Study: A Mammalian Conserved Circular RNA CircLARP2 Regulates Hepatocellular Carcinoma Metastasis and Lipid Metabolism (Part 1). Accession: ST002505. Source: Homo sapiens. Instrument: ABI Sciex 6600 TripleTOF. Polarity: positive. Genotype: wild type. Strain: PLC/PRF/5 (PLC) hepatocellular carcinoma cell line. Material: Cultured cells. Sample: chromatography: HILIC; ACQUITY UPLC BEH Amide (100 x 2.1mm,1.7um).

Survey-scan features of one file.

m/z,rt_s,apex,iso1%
666.6375,715,1.9e6,63
611.6072,715,1.9e6,-
708.5095,715,1.8e6,61
1154.0746,716,1.0e7,70
530.5284,717,1.4e7,41
282.2786,717,4.4e6,21
742.5342,717,2.1e6,-
720.5517,717,1.8e7,48
862.6278,717,1.6e7,64
818.5979,717,7.7e6,49
641.5100,717,5.3e6,30
637.5550,717,4.0e6,57
636.5546,717,3.5e6,-
590.5373,717,3.3e6,-
337.2729,717,2.8e6,-
518.5287,717,2.7e6,30
691.5437,717,2.1e6,-
392.2911,717,1.9e6,-
809.5843,717,1.8e6,-
601.5176,718,2.7e6,-
1630.9753,718,1.7e6,79
790.5314,719,2.1e6,-
690.5388,719,4.7e6,-
794.5648,719,3.6e6,55
1560.1906,720,6.2e6,83
640.6222,720,3.6e6,45
1514.1114,721,1.1e7,107
1534.1726,721,6.5e6,96
1549.1969,721,4.2e6,57
1586.2093,721,3.0e6,115
1568.1673,721,2.8e6,-
852.6471,721,2.7e6,65
1543.1784,721,2.4e6,-
1525.1360,721,2.2e6,-
1532.1892,721,2.1e6,-
1518.1441,722,2.1e7,89
837.6875,722,5.2e6,58
1494.9382,722,2.3e6,83
718.5700,722,1.4e7,-
764.6368,722,1.2e7,51
782.6482,722,9.5e6,47
308.2940,722,8.0e6,26
602.5856,722,7.5e6,39
575.5372,722,5.8e6,-
1500.1332,722,5.7e6,98
613.5541,722,4.2e6,-
847.6865,722,4.2e6,-
826.6265,722,3.6e6,66
690.5665,722,2.5e6,52
1506.1515,722,2.3e6,-
1557.2238,722,2.1e6,105
819.6559,722,2.0e6,-
482.3232,722,1.8e6,-
1548.1939,723,4.5e6,-
1319.8548,723,4.2e6,74
773.6543,723,4.1e6,-
1340.8741,723,3.8e6,-
784.5218,723,3.3e6,62
1569.1717,723,2.8e6,-
898.6867,723,2.5e6,-
1531.1478,723,2.1e6,-
1533.1972,723,2.1e6,-
1359.8472,724,2.5e7,79
1462.1188,724,1.1e7,90
805.6382,724,7.8e6,-
823.6017,724,7.6e6,-
339.2887,724,7.2e6,-
630.6168,724,6.0e6,-
1134.7855,724,5.9e6,46
688.5498,724,5.4e6,-
643.5649,724,3.4e6,42
310.3094,724,2.7e6,-
1354.8918,724,2.5e6,76
671.5231,724,2.3e6,-
1488.1357,724,2.3e6,124
1116.7751,724,2.1e6,91
1526.1463,724,2.1e6,82
378.2756,724,2.1e6,-
577.5734,724,2.0e6,-
1542.1566,725,3.1e6,73
1507.1541,725,2.9e6,-
738.6225,725,1.5e7,46
784.5825,725,1.3e7,46
756.6329,725,8.2e6,59
703.5740,725,3.7e6,-
592.5649,725,3.6e6,39
779.6189,725,3.1e6,-
576.5420,725,2.9e6,-
262.2523,725,2.7e6,-
806.5664,725,2.0e6,53
834.6384,725,1.7e6,-
822.5980,726,1.6e7,-
796.5824,726,1.6e7,52
1339.8715,726,1.2e7,-
574.5548,726,1.1e7,36
890.6615,726,8.2e6,60
766.5731,726,6.5e6,-
734.5663,726,6.3e6,-
576.5696,726,6.2e6,-
600.5704,726,5.8e6,43
655.5648,726,5.4e6,40
631.6199,726,3.4e6,-
1594.2093,726,3.3e6,87
689.5534,726,2.6e6,-
341.3043,726,2.6e6,-
819.2852,726,2.4e6,-
706.5359,726,2.1e6,-
806.6406,726,1.7e6,-
1490.9047,726,1.9e7,98
874.6663,726,1.4e7,59
1311.8485,726,1.0e7,86
1333.8310,726,8.5e6,75
1450.9105,726,8.1e6,73
313.2729,726,5.5e6,-
739.5688,726,5.2e6,50
681.5802,726,3.8e6,51
537.5233,726,2.8e6,42
916.6768,726,2.6e6,65
878.6611,726,1.8e6,-
812.6108,726,1.7e6,-
1485.9482,727,1.1e7,87
385.2727,727,9.5e6,31
958.7171,727,9.5e6,-
940.7065,727,6.6e6,-
826.6593,727,4.8e6,-
1513.9870,727,3.6e6,77
617.6046,727,2.5e6,-
614.5533,727,2.1e6,-
639.5691,727,2.1e6,-
274.2733,729,1.9e6,-
783.6356,729,1.7e6,-
790.6551,729,1.2e7,62
628.6015,729,6.3e6,51
870.6331,729,6.2e6,51
959.7201,729,5.6e6,34
616.6013,729,5.2e6,-
366.1385,729,2.1e6,-
1630.9744,729,1.9e6,-
831.6930,730,2.5e7,-
780.5883,730,1.9e7,52
768.5862,730,1.4e7,60
808.6638,730,1.1e7,53
818.6403,730,7.2e6,59
831.6516,730,5.8e6,44
990.7421,730,5.1e6,39
980.6996,730,5.1e6,47
837.6183,730,5.0e6,-
1247.8331,730,4.9e6,-
666.6377,730,4.2e6,39
625.5177,730,4.1e6,-
647.4995,730,3.4e6,36
1257.7837,730,3.2e6,93
941.7099,730,2.9e6,-
781.6549,730,2.5e6,-
815.6818,730,2.3e6,-
865.6483,730,1.9e6,-
1265.8436,732,2.3e7,70
1287.8247,732,6.7e6,72
782.6503,732,5.2e6,-
642.5440,732,3.8e6,62
832.6963,732,1.6e7,26
742.5726,732,1.2e7,56
632.6324,732,1.0e7,54
892.6762,732,6.9e6,64
794.6854,732,5.6e6,52
1248.8353,732,4.0e6,-
735.5705,732,2.1e6,-
788.6762,732,1.9e6,-
820.6168,733,9.2e6,-
1571.2781,733,7.7e6,82
1518.2190,733,5.2e6,92
805.6780,733,3.7e6,45
602.5852,733,3.6e6,-
853.6767,733,3.3e6,-
1560.2264,733,2.4e6,78
1620.2635,733,1.8e6,112
1593.2437,733,1.7e6,138
504.3434,733,1.7e6,-
1544.2346,734,1.6e7,98
810.5730,734,6.4e6,55
1574.2425,734,3.7e6,105
1570.2462,734,2.9e6,-
1566.2098,734,2.7e6,92
658.5827,734,1.7e6,-
1600.2556,735,2.4e6,95
603.4946,736,2.7e6,-
735.5282,736,2.0e6,-
1586.2376,736,1.7e6,-
1547.2516,736,4.1e6,-
851.6299,736,3.2e6,-
830.6040,736,2.3e6,72
1193.8414,736,2.1e6,-
1159.8122,736,1.9e6,-
1175.8120,737,2.6e7,70
657.5804,737,2.4e6,-
824.6107,738,1.0e7,51
1520.2335,738,5.7e6,93
826.5705,738,3.4e6,63
1220.8690,738,3.0e6,87
835.6644,738,3.0e6,-
